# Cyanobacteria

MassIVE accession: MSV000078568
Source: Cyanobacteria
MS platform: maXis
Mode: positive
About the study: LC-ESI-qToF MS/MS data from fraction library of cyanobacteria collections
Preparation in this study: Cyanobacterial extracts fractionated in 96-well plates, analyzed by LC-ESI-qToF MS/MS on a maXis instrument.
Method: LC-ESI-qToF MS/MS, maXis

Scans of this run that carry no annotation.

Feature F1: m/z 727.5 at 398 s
#mz,Height
90.8,3
181.1,3
222.9,3
374.2,3
419.9,3
422.9,3
451.2,3
517.3,3
591.1,3
597.3,3
604.8,3
615.3,3
615.8,3
626.7,3
638.7,3
723.5,3
724.5,3
727.5,100

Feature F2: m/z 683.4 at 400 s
#mz,Height
136.6,2
199.1,2
226.9,2
263.1,3
267.8,6
357.1,2
360.1,2
375.2,2
393.2,2
404.2,2
423.1,2
426.8,2
496.8,2
544.3,2
552.2,2
602.8,2
680.5,2
683.4,100

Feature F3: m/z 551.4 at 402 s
#mz,Height
155.1,6
162.9,6
186.1,5
188.1,6
192.1,5
199.1,16
215.1,6
259.1,6
287.1,6
290.7,6
321.1,6
387.2,6
421.0,6
466.3,7
489.3,6
497.4,7
551.4,100
551.6,8

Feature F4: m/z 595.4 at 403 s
#mz,Height
67.8,3
127.0,2
169.1,2
184.1,2
203.1,2
220.0,2
220.9,2
227.0,2
257.1,2
384.1,2
498.9,2
508.8,2
509.3,4
509.8,2
568.5,2
595.1,2
595.3,2
595.4,100

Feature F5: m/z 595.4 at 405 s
#mz,Height
106.6,2
171.1,1
185.1,1
226.9,3
227.1,1
305.2,1
316.2,1
363.3,2
470.2,1
473.0,1
475.2,1
509.3,1
557.4,1
560.4,1
580.6,2
592.4,2
595.4,100
595.5,1

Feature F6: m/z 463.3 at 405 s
#mz,Height
91.1,8
127.0,6
134.1,6
156.1,6
159.0,10
243.9,8
264.9,7
379.9,10
423.0,7
426.5,7
460.2,7
461.2,7
461.4,6
463.3,5
463.3,100
463.5,8

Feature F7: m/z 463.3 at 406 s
#mz,Height
111.0,5
127.0,6
186.1,5
188.1,5
250.9,5
327.1,5
327.9,6
330.9,5
337.2,11
356.2,5
376.9,5
385.2,4
419.2,6
420.2,5
463.3,100
463.4,5

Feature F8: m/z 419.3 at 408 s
#mz,Height
64.1,6
154.1,8
216.1,6
222.6,6
262.2,6
270.9,6
271.7,6
293.1,6
294.2,7
307.1,7
336.4,6
352.9,6
383.3,6
399.4,7
409.7,7
417.3,5
419.2,37
419.3,100

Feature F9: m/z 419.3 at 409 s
#mz,Height
85.9,2
142.1,2
171.1,2
206.2,2
255.6,1
303.9,1
304.2,1
318.2,2
331.2,2
346.6,2
350.1,2
353.2,2
360.2,2
397.0,2
402.0,2
417.2,2
419.2,11
419.3,100

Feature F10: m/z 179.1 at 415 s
#mz,Height
95.1,7
100.0,9
105.1,8
119.1,12
130.1,9
132.4,8
135.1,7
137.1,7
143.1,7
145.1,8
146.1,7
147.1,9
152.1,10
161.1,31
162.1,8
166.1,18
171.0,9
179.1,100

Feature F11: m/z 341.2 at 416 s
#mz,Height
55.8,7
165.1,7
179.1,8
210.1,9
219.1,10
227.1,7
235.1,26
240.1,8
253.1,13
254.1,7
282.1,7
285.1,9
341.2,100
341.2,9
341.3,8
341.5,5

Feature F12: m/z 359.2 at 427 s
#mz,Height
181.1,5
209.1,5
231.1,28
232.1,5
272.2,27
273.2,5
279.2,16
280.2,7
287.2,5
301.2,5
313.2,100
314.2,14
315.2,7
330.2,6
341.2,21
342.2,10
357.2,10
359.2,64

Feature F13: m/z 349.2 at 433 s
#mz,Height
58.2,4
128.9,5
135.1,4
141.5,4
209.0,5
211.1,4
215.1,5
230.1,5
237.1,5
257.1,5
262.1,5
278.2,5
279.2,11
279.2,6
286.7,5
347.2,5
349.2,100
349.3,5

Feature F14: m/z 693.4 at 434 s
#mz,Height
195.1,9
216.9,6
220.9,5
221.1,8
233.1,19
233.2,7
273.1,21
273.2,6
289.1,6
341.2,7
342.2,6
357.2,10
359.2,100
360.2,18
362.3,8
691.4,5
693.4,7
693.5,10

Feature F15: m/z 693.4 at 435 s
#mz,Height
181.1,10
192.1,16
193.1,9
195.1,7
220.9,7
221.1,8
233.1,29
234.1,12
249.1,13
273.1,21
341.2,9
357.2,11
358.2,9
359.2,100
360.2,22
375.2,11
693.4,15
693.5,17

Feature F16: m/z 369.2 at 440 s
#mz,Height
98.9,10
129.1,8
133.1,7
150.1,9
170.0,10
172.9,8
205.1,8
256.1,10
269.1,7
269.6,10
272.4,10
289.2,9
293.2,8
297.2,7
301.2,8
313.2,7
367.2,8
369.2,100

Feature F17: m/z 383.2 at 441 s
#mz,Height
100.0,8
163.1,9
177.0,8
197.0,8
199.2,9
233.1,10
253.1,8
271.1,17
272.1,8
305.1,9
309.2,10
327.2,22
343.2,9
367.2,9
372.3,10
381.1,8
383.2,100
383.3,12

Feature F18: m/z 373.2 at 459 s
#mz,Height
145.1,8
206.1,32
223.1,12
235.1,10
235.2,9
246.2,28
247.1,41
275.2,11
287.2,39
288.2,19
293.2,15
313.2,11
327.2,15
355.2,9
356.2,9
371.2,20
371.2,11
373.2,100

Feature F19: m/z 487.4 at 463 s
#mz,Height
157.1,7
175.2,8
195.1,8
212.2,6
216.9,12
226.9,6
259.1,9
283.2,7
293.2,7
334.2,6
340.1,8
370.3,8
390.0,8
414.9,6
422.7,7
484.4,7
485.8,7
487.4,100

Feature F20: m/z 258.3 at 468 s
#mz,Height
101.1,9
117.1,6
129.1,8
149.1,7
161.1,12
173.1,7
179.1,9
181.1,9
189.1,7
189.2,8
199.2,7
202.1,7
203.1,7
208.1,7
211.1,8
212.1,6
256.3,20
258.3,100

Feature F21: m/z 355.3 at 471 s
#mz,Height
162.1,7
191.1,8
220.9,8
293.5,7
295.3,12
303.2,7
313.2,7
319.2,7
331.3,14
336.2,8
339.5,8
349.3,8
353.2,7
353.2,7
353.3,8
355.2,7
355.2,15
355.3,100

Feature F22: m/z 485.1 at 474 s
#mz,Height
181.1,6
191.1,5
217.2,6
218.1,6
227.0,7
235.1,6
251.9,5
293.2,6
306.9,5
353.2,6
460.9,6
467.3,6
482.3,8
482.8,6
483.3,5
485.1,100
485.3,6
485.4,6

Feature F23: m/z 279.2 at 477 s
#mz,Height
117.4,11
149.0,8
149.1,7
150.0,9
189.1,9
229.1,8
254.3,12
254.9,7
255.1,11
256.1,10
261.0,7
261.2,7
277.1,8
277.1,15
277.2,18
279.1,10
279.2,100
279.2,7

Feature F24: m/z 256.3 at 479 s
#mz,Height
96.1,3
104.9,3
109.1,3
111.1,3
123.1,3
133.1,3
137.1,4
145.0,3
161.1,3
179.1,3
195.9,3
198.0,3
212.0,3
214.9,3
221.5,4
231.0,3
231.6,4
256.3,100

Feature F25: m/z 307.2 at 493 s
#mz,Height
97.3,6
123.1,5
204.0,6
207.0,6
219.9,5
229.2,5
288.9,5
297.1,6
305.1,5
305.2,6
305.2,10
305.3,6
307.2,12
307.2,100

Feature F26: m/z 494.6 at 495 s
#mz,Height
147.1,7
150.1,8
159.1,9
197.1,7
224.1,10
227.0,7
270.3,7
274.1,7
277.2,9
288.9,9
289.9,8
296.8,7
325.2,7
366.7,7
381.3,12
443.0,7
494.3,7
494.6,100

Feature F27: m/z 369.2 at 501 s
#mz,Height
129.1,4
143.1,3
174.1,4
191.7,4
199.7,4
207.2,4
263.1,4
291.2,4
299.2,4
313.2,8
324.3,4
325.2,7
329.2,6
333.3,5
349.7,5
367.3,4
369.2,100
369.3,30

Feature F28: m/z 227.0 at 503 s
#mz,Height
95.1,71
102.0,50
121.1,42
125.1,39
129.0,41
142.9,40
159.0,45
162.9,50
175.6,42
182.0,45
185.5,45
188.0,49
188.1,44
203.1,46
206.1,41
207.1,43
209.1,40
210.2,100

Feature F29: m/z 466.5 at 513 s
#mz,Height
108.0,7
133.1,6
163.1,6
207.7,7
227.0,7
242.3,10
246.9,7
289.9,6
310.9,7
347.4,7
369.5,5
417.5,6
421.2,8
450.3,5
464.3,6
466.3,5
466.5,100
466.6,6

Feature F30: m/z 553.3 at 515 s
#mz,Height
119.1,6
162.9,7
216.9,6
227.0,5
270.9,7
281.0,5
288.9,6
299.1,5
355.1,6
419.2,11
431.8,6
441.9,5
483.9,5
485.3,5
511.3,6
512.5,8
553.3,100
553.4,5
